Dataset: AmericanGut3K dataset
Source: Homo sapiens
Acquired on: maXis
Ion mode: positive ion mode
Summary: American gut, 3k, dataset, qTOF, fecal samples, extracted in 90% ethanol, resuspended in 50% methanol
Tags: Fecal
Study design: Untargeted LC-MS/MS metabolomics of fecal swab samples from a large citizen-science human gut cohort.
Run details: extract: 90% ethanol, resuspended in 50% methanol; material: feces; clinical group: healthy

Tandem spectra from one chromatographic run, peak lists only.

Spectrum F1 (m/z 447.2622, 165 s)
mz|I
87.0429|0.04
89.0582|0.24
103.0369|0.35
131.0683|0.03
133.0840|0.21
147.0622|0.05
175.0939|0.06
177.1112|0.19
191.0901|0.08
221.1370|0.08
235.1184|0.09
236.1202|0.02
279.1421|0.03
341.1797|0.03
383.2260|0.06
385.2057|0.02
393.2071|0.09
411.2211|0.04
429.2324|1.00
430.2366|0.32
431.2367|0.04
447.2633|0.13

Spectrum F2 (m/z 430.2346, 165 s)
mz|I
87.0434|0.04
89.0584|0.40
103.0374|0.09
119.0684|0.01
131.0702|0.01
133.0845|0.45
147.0631|0.03
177.1109|0.18
178.1118|0.01
191.0909|0.02
207.1205|0.02
221.1369|0.09
235.1189|0.04
239.1521|0.01
265.1619|0.03
283.1721|0.03
309.1917|0.02
327.2005|0.02
371.2258|0.02
415.2526|1.00
416.2545|0.09
430.2339|0.05

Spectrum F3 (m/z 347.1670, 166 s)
mz|I
147.1182|0.05
160.9207|0.06
164.9858|0.06
173.0921|0.07
181.0938|0.10
203.0853|0.05
227.1922|0.05
271.1800|0.04
295.7939|0.04
324.0701|0.05
345.1458|0.11
345.1752|0.06
347.1674|1.00

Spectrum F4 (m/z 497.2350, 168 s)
mz|I
95.0838|0.01
132.9612|0.01
157.9922|0.01
180.1023|0.01
219.1237|0.01
230.9347|0.01
241.9490|0.01
256.1132|0.01
290.1021|0.01
319.2291|0.01
388.9515|0.01
398.7011|0.01
407.1819|0.02
416.1294|0.01
418.2140|0.01
437.2169|0.01
451.2172|0.02
462.1763|0.01
478.2025|0.02
495.1364|0.01
495.2426|0.39
497.2351|1.00

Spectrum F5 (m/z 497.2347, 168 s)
mz|I
420.6504|0.01
437.2356|0.08
438.1906|0.01
438.2390|0.02
495.1384|0.01
495.2406|1.00
497.2361|0.73

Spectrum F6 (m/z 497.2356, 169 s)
mz|I
437.2338|0.08
438.2394|0.02
495.1524|0.01
495.2401|1.00
497.2357|0.24

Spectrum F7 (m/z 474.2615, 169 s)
mz|I
87.0430|0.03
89.0582|0.38
103.0374|0.04
131.0680|0.03
133.0842|0.42
134.0876|0.02
147.0641|0.02
175.0946|0.01
177.1103|0.19
178.1135|0.01
221.1373|0.06
239.1469|0.02
265.1631|0.04
283.1713|0.01
309.1885|0.02
327.2007|0.02
371.2237|0.03
415.2492|0.04
441.2665|0.01
459.2786|1.00
460.2829|0.13

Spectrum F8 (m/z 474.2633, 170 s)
mz|I
87.0429|0.04
89.0582|0.40
90.0602|0.02
103.0369|0.07
131.0682|0.04
133.0839|0.44
175.0957|0.02
177.1104|0.19
221.1361|0.06
235.1153|0.01
239.1438|0.01
265.1617|0.03
283.1726|0.02
309.1899|0.03
327.1955|0.01
353.2155|0.02
371.2274|0.03
415.2522|0.04
459.2788|1.00
460.2834|0.15
474.2609|0.02

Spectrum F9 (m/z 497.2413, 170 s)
mz|I
437.2348|0.11
438.2370|0.02
495.2397|1.00
497.2371|0.10

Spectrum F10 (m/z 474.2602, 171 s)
mz|I
87.0436|0.10
89.0580|0.48
90.0602|0.03
103.0366|0.15
107.0696|0.02
131.0694|0.03
133.0839|0.59
134.0847|0.02
147.0607|0.05
175.0983|0.04
177.1112|0.28
178.1108|0.03
191.0952|0.04
221.1348|0.07
235.1139|0.05
265.1610|0.06
309.1875|0.04
415.2506|0.05
427.2508|0.03
459.2243|0.04
459.2792|1.00
460.2827|0.20

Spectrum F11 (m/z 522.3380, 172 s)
mz|I
87.0425|0.03
89.0580|0.35
131.0682|0.01
133.0841|0.39
134.0872|0.02
175.0956|0.02
177.1100|0.17
178.1141|0.01
221.1368|0.06
265.1628|0.04
309.1907|0.03
327.1996|0.01
353.2156|0.02
371.2244|0.01
397.2433|0.01
415.2532|0.02
459.2805|0.03
503.3058|1.00
504.3106|0.21
505.3102|0.04
520.3324|1.00
522.3383|0.07

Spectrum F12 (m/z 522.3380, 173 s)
mz|I
87.0426|0.03
89.0582|0.32
90.0624|0.02
131.0680|0.01
133.0842|0.38
134.0875|0.03
175.0954|0.02
177.1103|0.20
178.1144|0.01
221.1367|0.07
265.1644|0.04
283.1729|0.01
309.1887|0.03
353.2141|0.02
397.2406|0.01
415.2531|0.02
459.2811|0.03
503.3058|1.00
504.3088|0.23
505.3112|0.05
520.3329|0.98
522.3367|0.05

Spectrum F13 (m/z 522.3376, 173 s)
mz|I
87.0426|0.02
89.0582|0.36
90.0619|0.02
131.0686|0.02
133.0842|0.39
134.0876|0.02
175.0950|0.02
177.1104|0.20
178.1136|0.02
221.1365|0.06
265.1619|0.03
283.1718|0.02
309.1886|0.03
327.2002|0.01
353.2158|0.02
415.2521|0.03
459.2798|0.03
503.3057|1.00
504.3087|0.22
505.3094|0.05
520.3318|0.97
522.3369|0.05

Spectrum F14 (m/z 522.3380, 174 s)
mz|I
87.0425|0.04
89.0582|0.45
90.0619|0.02
131.0679|0.02
133.0844|0.43
134.0877|0.03
175.0962|0.01
177.1102|0.19
221.1365|0.07
265.1635|0.02
309.1884|0.02
327.1974|0.01
353.2165|0.03
371.2266|0.01
397.2417|0.01
415.2550|0.02
459.2769|0.03
503.3054|1.00
504.3091|0.19
505.3085|0.05
520.3318|0.91
522.3386|0.05

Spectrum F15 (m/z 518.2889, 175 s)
mz|I
87.0428|0.05
89.0584|0.53
90.0615|0.03
103.0371|0.07
131.0677|0.03
133.0842|0.52
134.0875|0.02
147.0642|0.01
175.0957|0.01
177.1106|0.19
178.1102|0.01
221.1362|0.07
265.1626|0.05
283.1718|0.02
309.1869|0.02
353.2151|0.02
371.2253|0.01
397.2391|0.02
415.2535|0.02
459.2805|0.02
503.3058|1.00
504.3104|0.17

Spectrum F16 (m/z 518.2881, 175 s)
mz|I
87.0421|0.06
89.0580|0.50
90.0613|0.02
103.0371|0.13
107.0693|0.02
131.0670|0.03
133.0841|0.51
134.0887|0.03
175.0938|0.02
177.1103|0.23
191.0898|0.05
221.1357|0.07
235.1178|0.05
265.1641|0.05
309.1902|0.04
327.1987|0.02
353.2131|0.02
371.2199|0.02
459.2748|0.05
503.3058|1.00
504.3126|0.19
518.2839|0.04

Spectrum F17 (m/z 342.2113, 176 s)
mz|I
87.0394|0.05
89.0584|0.09
103.0380|0.35
104.0439|0.04
131.0679|1.00
132.0687|0.07
133.0844|0.10
175.0885|0.12
176.0975|0.09
177.1047|0.08
195.1172|0.05
203.0628|0.05
221.8620|0.04
238.0661|0.04
251.1400|0.09
252.1237|0.06
308.0185|0.05
323.2375|0.05
325.1821|0.68
326.1821|0.06
340.6762|0.06
342.2109|0.11

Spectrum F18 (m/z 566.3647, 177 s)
mz|I
87.0422|0.01
89.0583|0.23
90.0617|0.01
131.0695|0.02
133.0844|0.26
134.0871|0.02
175.0948|0.01
177.1102|0.12
178.1142|0.01
221.1380|0.04
265.1622|0.02
283.1749|0.01
309.1893|0.02
353.2145|0.01
459.2791|0.01
503.3032|0.02
547.3329|0.61
548.3358|0.15
549.3375|0.04
564.3591|1.00
566.3665|0.06

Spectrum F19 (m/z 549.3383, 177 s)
mz|I
87.0428|0.08
89.0583|0.77
90.0616|0.05
131.0688|0.05
133.0847|0.88
134.0863|0.05
175.0932|0.03
177.1105|0.54
178.1141|0.04
219.1233|0.03
221.1364|0.17
265.1639|0.10
283.1748|0.04
309.1888|0.07
327.1989|0.04
353.2170|0.04
371.2279|0.03
415.2523|0.03
459.2783|0.05
503.3035|0.05
547.3321|1.00
549.3400|0.05

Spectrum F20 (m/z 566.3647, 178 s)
mz|I
87.0425|0.02
89.0583|0.25
131.0683|0.01
133.0843|0.28
134.0870|0.01
175.0943|0.01
177.1103|0.12
221.1364|0.04
265.1633|0.02
309.1893|0.02
353.2148|0.01
459.2801|0.01
503.3061|0.01
547.3319|0.60
548.3354|0.16
549.3373|0.04
564.3582|1.00
566.3640|0.06

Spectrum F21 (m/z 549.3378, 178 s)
mz|I
87.0426|0.07
89.0581|0.79
90.0617|0.04
131.0678|0.05
133.0843|0.85
134.0884|0.05
175.0937|0.04
177.1105|0.49
178.1133|0.04
221.1371|0.14
265.1640|0.11
283.1740|0.03
309.1900|0.07
327.1970|0.03
353.2162|0.05
371.2243|0.02
397.2422|0.04
415.2518|0.03
459.2797|0.05
503.3059|0.06
547.3316|1.00
549.3408|0.07

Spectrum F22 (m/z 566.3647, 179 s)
mz|I
87.0419|0.02
89.0582|0.24
90.0623|0.01
131.0679|0.01
133.0843|0.24
134.0883|0.02
175.0950|0.01
177.1103|0.13
221.1371|0.04
265.1631|0.02
309.1892|0.02
353.2138|0.02
459.2794|0.01
503.3056|0.02
547.3320|0.60
548.3359|0.16
549.3373|0.04
564.3584|1.00
566.3636|0.07

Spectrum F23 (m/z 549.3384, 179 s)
mz|I
87.0426|0.07
89.0581|0.80
90.0613|0.05
131.0686|0.04
133.0841|0.96
134.0881|0.06
175.0968|0.03
177.1105|0.52
178.1147|0.04
221.1375|0.14
222.1384|0.03
265.1635|0.09
283.1732|0.03
309.1887|0.07
327.2006|0.03
353.2144|0.04
371.2262|0.03
397.2411|0.03
459.2791|0.05
503.3062|0.06
547.3322|1.00
549.3392|0.04

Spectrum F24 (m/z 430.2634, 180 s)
mz|I
87.0423|1.00
88.0464|0.12
89.0591|0.18
103.0356|0.08
133.0808|0.20
156.1084|0.07
176.1005|0.08
192.0779|0.07
215.0710|0.09
220.1253|0.06
226.8892|0.07
252.1494|0.07
263.1700|0.08
273.1509|0.08
283.1716|0.06
304.1412|0.09
367.2055|0.06
395.2212|0.06
413.2395|0.55
414.2351|0.09
428.2485|0.09
430.2617|0.25

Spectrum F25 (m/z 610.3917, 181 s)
mz|I
87.0428|0.02
89.0582|0.25
90.0621|0.02
131.0685|0.01
133.0844|0.25
134.0869|0.01
175.0942|0.01
177.1108|0.11
221.1364|0.02
265.1638|0.02
309.1891|0.01
353.2145|0.01
397.2434|0.01
547.3312|0.01
591.3588|0.44
592.3615|0.13
593.3656|0.03
608.3849|1.00
610.3906|0.07

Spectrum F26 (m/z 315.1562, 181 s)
mz|I
89.0580|0.24
133.0841|0.15
163.0252|0.04
166.0888|0.04
174.0668|0.04
177.1097|0.04
188.0970|0.09
196.0816|0.05
207.0515|0.07
210.1123|0.04
218.0992|0.03
221.1425|0.03
227.0956|0.06
233.0658|0.05
251.0490|0.03
251.0786|0.05
277.0963|0.06
283.1731|0.04
284.1408|0.03
293.1388|0.13
296.1823|0.03
315.1551|1.00

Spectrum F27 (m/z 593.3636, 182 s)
mz|I
87.0430|0.07
89.0581|0.60
90.0617|0.02
131.0671|0.04
133.0841|0.75
134.0882|0.06
175.0957|0.04
177.1105|0.40
178.1147|0.04
219.1219|0.03
221.1375|0.13
265.1630|0.08
283.1746|0.02
309.1869|0.06
327.2008|0.02
353.2167|0.05
397.2412|0.03
441.2692|0.04
503.3022|0.03
547.3339|0.04
591.3588|1.00
593.3638|0.06

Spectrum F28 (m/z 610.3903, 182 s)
mz|I
87.0427|0.02
89.0582|0.20
131.0681|0.02
133.0841|0.23
134.0877|0.02
175.0936|0.01
177.1099|0.09
178.1127|0.01
221.1369|0.03
265.1607|0.02
309.1888|0.01
353.2140|0.01
397.2431|0.01
591.3584|0.42
592.3613|0.12
593.3645|0.03
608.3851|1.00
610.3896|0.06

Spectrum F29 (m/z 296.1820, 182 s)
mz|I
80.0541|0.10
89.0587|1.00
102.0639|0.18
111.0703|0.03
124.0794|0.17
133.0852|0.64
134.0854|0.10
135.0986|0.03
136.0687|0.04
146.0935|0.04
151.0930|0.07
155.0980|0.10
168.1042|0.03
173.0220|0.04
173.1090|0.04
177.1090|0.22
193.1088|0.03
199.1099|0.03
199.1257|0.03
209.0571|0.03
221.1338|0.05
243.0754|0.03

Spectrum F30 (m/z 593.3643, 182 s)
mz|I
87.0420|0.05
89.0585|0.52
90.0614|0.03
131.0679|0.05
133.0843|0.69
134.0878|0.06
175.0949|0.04
177.1109|0.40
178.1158|0.02
221.1371|0.14
265.1620|0.07
283.1751|0.03
309.1881|0.06
327.1989|0.03
353.2166|0.05
371.2275|0.04
397.2437|0.04
441.2717|0.03
503.3037|0.04
547.3339|0.05
591.3589|1.00
593.3647|0.08

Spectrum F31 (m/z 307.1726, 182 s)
mz|I
78.9256|0.09
89.0574|1.00
107.0848|0.22
122.0585|0.13
129.0672|0.11
131.0260|0.12
133.0838|0.63
134.0881|0.11
144.0763|0.32
166.0853|0.11
177.1124|0.32
181.0076|0.14
188.1067|0.33
195.1192|0.12
199.1246|0.11
200.1251|0.12
210.1072|0.10
221.1379|0.10
239.0825|0.12
265.1618|0.09
284.8979|0.10
303.1483|0.11

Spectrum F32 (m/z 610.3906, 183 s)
mz|I
87.0425|0.02
89.0580|0.21
90.0614|0.01
133.0844|0.22
134.0874|0.02
177.1105|0.10
221.1359|0.03
265.1638|0.02
309.1892|0.01
353.2174|0.01
591.3586|0.41
592.3627|0.11
593.3638|0.02
608.3849|1.00
610.3919|0.06

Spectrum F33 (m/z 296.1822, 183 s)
mz|I
80.0535|0.18
87.0413|0.05
89.0344|0.05
89.0577|1.00
90.0614|0.04
102.0678|0.15
111.0697|0.10
124.0791|0.11
131.0689|0.04
131.0950|0.07
133.0616|0.07
133.0844|0.79
143.0905|0.05
146.0940|0.14
155.0975|0.27
156.1034|0.05
164.1080|0.06
168.1070|0.09
177.1088|0.28
221.1395|0.12
223.1478|0.04
250.0697|0.06

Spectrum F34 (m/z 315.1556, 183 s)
mz|I
89.0573|0.06
133.0826|0.06
144.0790|0.03
145.0143|0.04
163.0268|0.05
166.0896|0.07
174.0709|0.05
183.0774|0.04
188.1027|0.03
189.0441|0.03
196.0865|0.03
205.0935|0.03
207.0525|0.06
218.0924|0.03
233.0672|0.05
240.1062|0.03
251.0737|0.05
277.0921|0.06
279.0994|0.03
293.1428|0.13
307.1688|0.03
315.1561|1.00

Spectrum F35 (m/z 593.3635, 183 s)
mz|I
87.0421|0.07
89.0583|0.58
90.0619|0.02
131.0692|0.05
133.0843|0.65
134.0886|0.05
175.0952|0.04
177.1103|0.36
178.1130|0.03
221.1364|0.14
265.1632|0.07
283.1747|0.02
309.1890|0.08
327.1996|0.04
353.2133|0.05
397.2421|0.04
415.2548|0.02
441.2719|0.03
503.3074|0.04
547.3283|0.05
591.3575|1.00
593.3643|0.07

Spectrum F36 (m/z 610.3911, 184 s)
mz|I
87.0424|0.03
89.0585|0.20
131.0684|0.01
133.0842|0.23
134.0877|0.01
175.0944|0.01
177.1105|0.09
221.1361|0.03
265.1636|0.02
309.1913|0.02
547.3274|0.01
591.3589|0.43
592.3620|0.12
593.3650|0.02
608.3849|1.00
610.3909|0.06

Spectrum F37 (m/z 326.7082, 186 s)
mz|I
80.0543|0.13
89.0581|1.00
102.0648|0.26
124.0795|0.17
133.0842|0.96
135.0984|0.07
144.0795|0.09
155.0989|0.42
164.0674|0.18
166.0889|0.37
177.1106|0.38
178.1134|0.08
179.0737|0.09
182.0762|0.09
188.0989|0.13
190.1181|0.06
199.0948|0.06
199.1171|0.06
205.0931|0.06
243.1481|0.13
318.2003|0.11
325.1551|0.09

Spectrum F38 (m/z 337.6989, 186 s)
mz|I
89.0579|1.00
133.0849|0.87
144.0758|0.53
166.0886|0.38
171.0320|0.10
177.1105|0.44
183.0768|0.10
188.1008|0.43
189.0373|0.09
196.0848|0.15
207.0508|0.11
210.1174|0.21
221.1416|0.14
232.1288|0.14
233.0685|0.17
251.0760|0.11
265.1599|0.10
307.1815|0.13
315.1549|0.25
315.6628|0.11
329.1823|0.09
329.6892|0.21

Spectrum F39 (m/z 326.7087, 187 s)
mz|I
87.0411|0.08
89.0585|1.00
102.0666|0.22
124.0812|0.18
133.0841|0.90
136.0712|0.06
144.0766|0.17
146.0949|0.10
155.0988|0.38
159.1005|0.06
164.0684|0.16
165.0714|0.06
166.0916|0.18
168.1024|0.14
173.1116|0.05
177.1127|0.34
183.0948|0.07
188.0989|0.15
199.1165|0.16
221.1382|0.19
265.1601|0.07
318.1949|0.07

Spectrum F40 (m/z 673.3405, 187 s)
mz|I
86.0986|0.03
87.0430|0.02
205.0910|0.02
269.0318|0.02
283.1729|0.02
318.9107|0.02
407.4255|0.02
469.7739|0.02
480.1801|0.01
488.9868|0.02
544.7301|0.03
551.3005|0.01
575.5614|0.02
593.6763|0.02
613.0740|0.02
613.3456|0.05
626.8900|0.02
669.3239|0.01
670.2126|0.01
671.2569|0.02
671.3502|0.37
673.3403|1.00

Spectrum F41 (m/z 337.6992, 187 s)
mz|I
89.0587|1.00
133.0842|0.65
144.0738|0.47
145.0147|0.17
145.0802|0.18
166.0873|0.44
174.0733|0.11
177.1097|0.24
183.0746|0.10
188.1046|0.25
189.0434|0.17
196.0842|0.13
207.0539|0.17
210.1126|0.29
221.1379|0.16
232.1345|0.15
249.1132|0.15
251.0787|0.26
277.0926|0.28
293.1421|0.28
315.1538|0.31
329.1850|0.42

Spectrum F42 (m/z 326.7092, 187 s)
mz|I
89.0585|1.00
102.0658|0.12
107.0668|0.06
124.0772|0.11
133.0833|0.95
134.0886|0.11
136.0656|0.06
144.0746|0.17
155.0986|0.17
164.0689|0.11
166.0900|0.11
168.1041|0.09
177.1099|0.67
178.1140|0.10
182.0798|0.15
188.0965|0.06
219.1224|0.06
221.1351|0.18
243.1485|0.06
265.1736|0.10
309.1852|0.06
318.1949|0.07

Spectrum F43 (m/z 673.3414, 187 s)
mz|I
145.0969|0.01
153.0709|0.01
202.0799|0.01
217.0725|0.01
238.1714|0.01
301.1289|0.01
305.0391|0.01
427.4337|0.01
495.1745|0.01
511.3718|0.01
577.2678|0.01
600.5709|0.02
613.1921|0.01
613.3409|0.10
614.3083|0.01
614.3531|0.02
615.3492|0.02
644.0638|0.02
653.0270|0.01
670.5106|0.01
671.3463|1.00
673.3427|0.76

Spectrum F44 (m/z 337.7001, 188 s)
mz|I
89.0583|1.00
133.0834|0.60
144.0750|0.65
166.0886|0.46
173.0792|0.13
177.1071|0.17
188.1003|0.44
189.0463|0.14
196.0031|0.10
207.0535|0.18
210.1150|0.21
221.1310|0.10
232.1321|0.19
233.0693|0.28
249.1152|0.15
251.0773|0.30
263.1179|0.14
277.1003|0.10
318.6931|0.15
321.1252|0.11
329.1902|0.12
329.6889|0.12

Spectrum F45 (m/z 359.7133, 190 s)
mz|I
89.0582|1.00
124.0787|0.07
133.0840|0.77
134.0893|0.12
144.0760|0.47
166.0890|0.55
175.0834|0.07
177.1114|0.38
188.1012|0.74
199.1225|0.10
210.1156|0.17
221.1362|0.10
222.1424|0.08
232.1241|0.11
240.1136|0.10
254.1409|0.10
303.1036|0.07
337.1715|0.14
340.2091|0.07
340.7034|0.08
351.2000|0.39
351.7008|0.26

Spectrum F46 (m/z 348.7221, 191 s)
mz|I
80.0534|0.09
87.0440|0.03
89.0582|1.00
102.0658|0.15
124.0804|0.12
133.0845|0.74
134.0882|0.04
144.0748|0.07
146.0932|0.10
155.0980|0.23
164.1010|0.04
177.1102|0.45
178.1163|0.04
188.1048|0.04
199.1226|0.20
210.1169|0.04
221.1376|0.23
243.1506|0.08
309.1918|0.03
327.2003|0.03
340.2110|0.12
347.1718|0.04

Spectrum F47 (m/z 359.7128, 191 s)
mz|I
89.0588|1.00
133.0833|0.73
144.0765|0.38
163.0272|0.08
166.0887|0.60
177.1115|0.18
188.1015|0.55
196.0862|0.08
199.1224|0.07
210.1140|0.42
221.1367|0.10
232.1265|0.16
251.0793|0.08
254.1459|0.08
271.1328|0.09
277.0927|0.09
315.1566|0.09
337.1693|0.11
340.2113|0.12
340.7126|0.07
351.2021|0.43
351.7005|0.26

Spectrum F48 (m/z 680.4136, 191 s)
mz|I
87.0426|0.13
89.0579|1.00
117.0877|0.06
131.0658|0.08
133.0836|0.97
134.0877|0.05
175.0989|0.04
177.1092|0.37
178.1109|0.06
220.1332|0.04
221.1379|0.21
237.1283|0.06
265.1701|0.07
266.1718|0.04
309.1877|0.06
353.2132|0.06
441.2719|0.15
485.2895|0.04
529.3234|0.04
591.3544|0.04
635.3828|0.10
680.4132|0.64

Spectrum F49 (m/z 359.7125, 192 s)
mz|I
89.0579|1.00
102.0677|0.13
133.0849|0.67
144.0752|0.52
155.0959|0.12
163.0258|0.09
166.0882|0.74
177.1116|0.35
188.1024|0.58
199.1288|0.10
207.0536|0.09
210.1136|0.22
221.1358|0.33
232.1301|0.19
240.1127|0.12
251.0766|0.15
254.1413|0.26
283.1729|0.10
337.1675|0.12
340.7060|0.19
351.2007|0.43
351.6981|0.18

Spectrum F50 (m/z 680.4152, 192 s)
mz|I
87.0413|0.07
89.0586|0.79
103.0359|0.05
133.0852|1.00
134.0875|0.09
175.0939|0.10
177.1107|0.51
221.1400|0.10
223.1513|0.07
266.1662|0.05
309.1866|0.05
327.2062|0.05
353.2138|0.07
397.2453|0.08
415.2588|0.10
441.2604|0.06
485.2874|0.04
529.3204|0.06
591.3701|0.05
635.3817|0.06
636.3672|0.04
680.4131|0.70

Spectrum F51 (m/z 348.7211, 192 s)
mz|I
80.0554|0.07
87.0426|0.18
89.0583|0.90
102.0664|0.06
107.0671|0.07
111.0663|0.06
124.0808|0.15
133.0835|1.00
147.0657|0.07
155.0981|0.44
157.0832|0.06
164.1020|0.06
173.0769|0.06
175.0916|0.06
177.1107|0.39
199.1217|0.12
221.1418|0.09
254.1615|0.10
283.1736|0.11
287.1790|0.13
318.7015|0.06
340.7045|0.10

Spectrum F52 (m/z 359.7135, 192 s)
mz|I
89.0581|1.00
90.0628|0.13
103.0373|0.19
111.0709|0.13
122.0612|0.14
133.0850|0.68
144.0755|0.25
166.0884|0.29
177.1131|0.33
188.1020|0.30
210.1118|0.28
221.1345|0.10
232.1290|0.41
240.1134|0.09
254.1412|0.12
328.9988|0.09
329.1861|0.10
337.1654|0.10
340.7191|0.15
351.2032|0.43
351.7025|0.15
352.1962|0.10

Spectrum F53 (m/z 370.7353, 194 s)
mz|I
80.0530|0.18
87.0417|0.10
89.0579|1.00
90.0619|0.04
102.0658|0.10
107.0688|0.07
124.0809|0.10
133.0837|0.77
144.0762|0.08
155.0971|0.26
164.1028|0.05
166.0899|0.10
168.1073|0.06
177.1111|0.65
188.1027|0.04
199.1235|0.22
210.1172|0.04
221.1383|0.22
243.1480|0.06
340.2136|0.07
362.2219|0.21
369.1786|0.08

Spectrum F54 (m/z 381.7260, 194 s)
mz|I
89.0580|0.83
102.0671|0.09
133.0843|1.00
134.0883|0.11
144.0750|0.45
166.0883|0.64
177.1108|0.38
188.1013|0.42
199.1195|0.09
210.1175|0.26
221.1361|0.13
222.1413|0.07
232.1257|0.25
239.1457|0.07
254.1427|0.12
351.1956|0.09
362.2206|0.18
362.7253|0.23
371.2318|0.07
373.2093|0.48
373.7138|0.24
374.2107|0.07

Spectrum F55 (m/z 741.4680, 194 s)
mz|I
87.0423|0.13
89.0579|0.94
90.0610|0.05
131.0711|0.12
133.0849|0.89
134.0848|0.04
135.0886|0.03
135.1011|0.04
175.0929|0.09
177.1109|0.28
178.1128|0.04
221.1364|0.06
265.1609|0.04
283.1685|0.04
309.1916|0.05
441.2634|0.03
723.3674|0.04
723.4370|0.44
724.4401|0.21
725.4438|0.07
738.3763|0.03
741.4702|1.00

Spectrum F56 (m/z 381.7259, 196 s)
mz|I
89.0581|1.00
90.0610|0.07
124.0810|0.10
133.0830|0.51
144.0750|0.06
146.0912|0.07
155.0980|0.06
166.0905|0.59
173.0771|0.06
175.0961|0.07
177.1108|0.43
188.1047|0.44
210.1145|0.25
221.1385|0.14
232.1289|0.16
243.1533|0.09
254.1420|0.16
276.1521|0.09
362.2226|0.12
362.7196|0.12
373.2133|0.39
373.7169|0.10

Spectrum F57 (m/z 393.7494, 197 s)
mz|I
80.0525|0.14
89.0583|1.00
102.0661|0.07
124.0794|0.08
133.0839|0.88
144.0769|0.15
146.0933|0.06
155.0973|0.18
166.0877|0.14
168.1068|0.05
175.0969|0.06
177.1108|0.49
188.0997|0.11
199.1249|0.17
210.1131|0.06
221.1382|0.27
232.1283|0.07
265.1613|0.06
309.1895|0.05
384.2363|0.10
391.1965|0.09
391.6964|0.07

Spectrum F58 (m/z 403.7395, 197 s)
mz|I
80.0545|0.08
89.0582|1.00
133.0845|0.85
144.0752|0.43
166.0885|0.46
175.0951|0.08
177.1102|0.38
188.1012|0.53
199.1247|0.14
210.1135|0.30
221.1360|0.25
232.1296|0.28
243.1496|0.12
254.1421|0.19
362.2180|0.08
384.2358|0.36
384.7357|0.10
392.7425|0.08
393.2495|0.10
395.2259|0.75
395.7284|0.23
396.2266|0.08

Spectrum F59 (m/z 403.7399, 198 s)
mz|I
89.0585|1.00
90.0626|0.11
102.0670|0.11
133.0841|0.94
144.0759|0.35
155.0978|0.07
166.0889|0.32
177.1097|0.35
178.1161|0.06
188.1010|0.42
199.1253|0.06
210.1172|0.29
221.1371|0.19
232.1251|0.27
243.1503|0.10
254.1426|0.10
276.1544|0.14
384.2336|0.23
384.7385|0.09
395.2263|0.47
395.7322|0.16
396.2295|0.07

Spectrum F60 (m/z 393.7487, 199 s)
mz|I
80.0533|0.10
87.0419|0.13
89.0583|1.00
102.0677|0.14
103.0381|0.10
124.0790|0.14
133.0847|0.84
134.0849|0.07
144.0742|0.09
146.0903|0.07
155.0990|0.18
166.0484|0.07
168.1029|0.07
177.1097|0.66
188.0990|0.12
199.1230|0.19
221.1351|0.17
227.2022|0.07
243.1526|0.13
265.1672|0.08
384.2271|0.08
385.2435|0.07

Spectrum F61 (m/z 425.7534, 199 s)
mz|I
89.0571|0.97
102.0671|0.15
131.0711|0.12
133.0849|1.00
144.0751|0.67
166.0898|0.49
175.0973|0.15
177.1107|0.71
188.1001|0.53
199.1227|0.27
210.1131|0.44
221.1397|0.34
233.0684|0.11
243.1521|0.12
252.1626|0.12
254.1403|0.31
395.2301|0.16
406.2512|0.33
406.7491|0.14
415.2489|0.13
417.2433|0.55
417.7403|0.15

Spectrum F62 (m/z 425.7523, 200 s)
mz|I
87.0416|0.12
89.0583|1.00
102.0669|0.12
124.0782|0.09
133.0844|0.87
144.0751|0.29
166.0891|0.38
177.1103|0.54
188.1026|0.52
199.1246|0.19
210.1144|0.41
221.1368|0.33
232.1311|0.19
243.1505|0.11
254.1398|0.21
265.1676|0.14
309.1869|0.09
406.2477|0.23
414.7649|0.18
417.2398|0.74
417.7410|0.32
418.7459|0.09

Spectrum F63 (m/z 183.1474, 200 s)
mz|I
85.0644|0.09
97.9661|0.14
125.9638|0.05
141.9609|0.14
156.1352|1.00
159.9661|0.15
183.1482|0.48
